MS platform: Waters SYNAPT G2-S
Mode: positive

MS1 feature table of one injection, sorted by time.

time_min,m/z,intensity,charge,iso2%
1.57,190.933,2.1e3,-,-
1.57,151.922,1.2e3,-,-
1.57,413.266,1.1e3,-,-
1.57,112.956,9.6e2,-,-
1.57,192.949,7.0e2,-,-
1.57,236.939,6.8e2,-,-
1.57,167.918,6.6e2,-,-
1.57,193.047,4.5e2,-,-
1.65,190.046,1.8e3,-,-
1.65,196.133,1.2e3,-,-
1.71,162.078,1.8e3,-,-
1.71,199.058,1.5e3,-,-
1.79,237.086,2.2e3,-,-
1.85,162.092,2.2e3,-,-
1.85,285.093,1.9e3,-,-
1.85,149.071,1.6e3,-,-
1.85,201.074,1.6e3,-,-
1.93,330.133,2.4e3,-,-
1.93,255.102,2.1e3,-,-
1.93,266.102,2.0e3,-,-
1.93,278.139,2.0e3,-,-
1.93,147.092,2.0e3,-,-
1.93,210.076,1.9e3,-,-
1.93,191.118,1.8e3,-,-
1.93,254.138,1.8e3,-,-
1.99,267.084,2.2e3,-,-
1.99,268.118,2.2e3,-,-
1.99,292.117,2.2e3,-,-
1.99,216.103,2.0e3,-,-
1.99,145.065,1.8e3,-,-
1.99,294.134,1.7e3,-,-
2.05,121.065,2.3e3,-,-
2.05,369.116,2.3e3,-,-
2.05,278.102,2.3e3,-,-
2.05,282.133,2.2e3,-,-
2.05,265.069,2.1e3,-,-
2.05,199.095,2.0e3,-,-
2.05,394.112,1.9e3,-,-
2.05,306.135,1.8e3,-,-
2.05,133.065,1.8e3,-,-
2.05,398.145,1.6e3,-,-
2.13,296.055,2.3e3,-,-
2.13,341.122,2.0e3,-,-
2.13,215.089,2.0e3,-,-
2.13,246.075,2.0e3,-,-
2.13,441.138,1.9e3,-,-
2.19,235.058,2.2e3,-,-
2.19,247.096,2.0e3,-,-
2.19,273.075,2.0e3,-,-
2.19,453.136,1.9e3,-,-
2.19,119.086,1.9e3,-,-
2.27,148.077,1.9e3,-,-
2.27,275.090,1.5e3,-,-
2.42,385.110,2.4e3,-,-
2.42,233.081,2.2e3,-,-
2.42,419.093,2.1e3,-,-
2.42,219.101,2.1e3,-,-
2.42,293.100,1.9e3,-,-
2.48,469.204,2.2e3,-,-
2.48,253.106,2.0e3,-,-
2.48,203.070,2.0e3,-,-
2.48,294.075,1.8e3,-,-
2.48,449.105,1.7e3,-,-
2.48,305.101,1.6e3,-,-
2.53,283.152,2.2e3,-,-
2.53,373.147,2.2e3,-,-
2.53,291.122,1.4e3,-,-
2.53,304.117,1.3e3,-,-
2.53,298.071,1.2e3,-,-
2.53,403.100,1.1e3,-,-
2.53,221.117,9.0e2,-,-
2.62,235.095,2.3e3,-,-
2.62,105.071,2.2e3,-,-
2.62,259.096,2.2e3,-,-
2.62,263.090,2.1e3,-,-
2.62,131.086,2.0e3,-,-
2.62,121.102,1.7e3,-,-
2.62,187.112,1.7e3,-,-
2.62,405.116,1.4e3,-,-
2.62,453.173,1.2e3,-,-
2.62,408.135,8.7e2,-,-
2.62,205.122,7.3e2,-,-
2.68,242.081,2.3e3,-,-
2.68,309.131,2.0e3,-,-
2.68,295.152,1.9e3,-,-
2.68,433.111,1.6e3,-,-
2.68,299.145,1.3e3,-,-
2.68,195.101,1.1e3,-,-
2.68,257.080,8.6e2,-,-
2.68,297.131,7.8e2,-,-
2.76,201.956,1.8e3,-,-
2.76,371.132,1.5e3,-,-
2.76,447.124,1.1e3,-,-
2.76,263.127,1.0e3,-,-
2.82,230.080,2.3e3,-,-
2.82,417.115,1.5e3,-,-
2.82,414.269,9.6e2,-,-
2.82,232.097,8.3e2,-,-
2.82,487.122,7.0e2,-,-
2.90,175.149,2.2e3,-,-
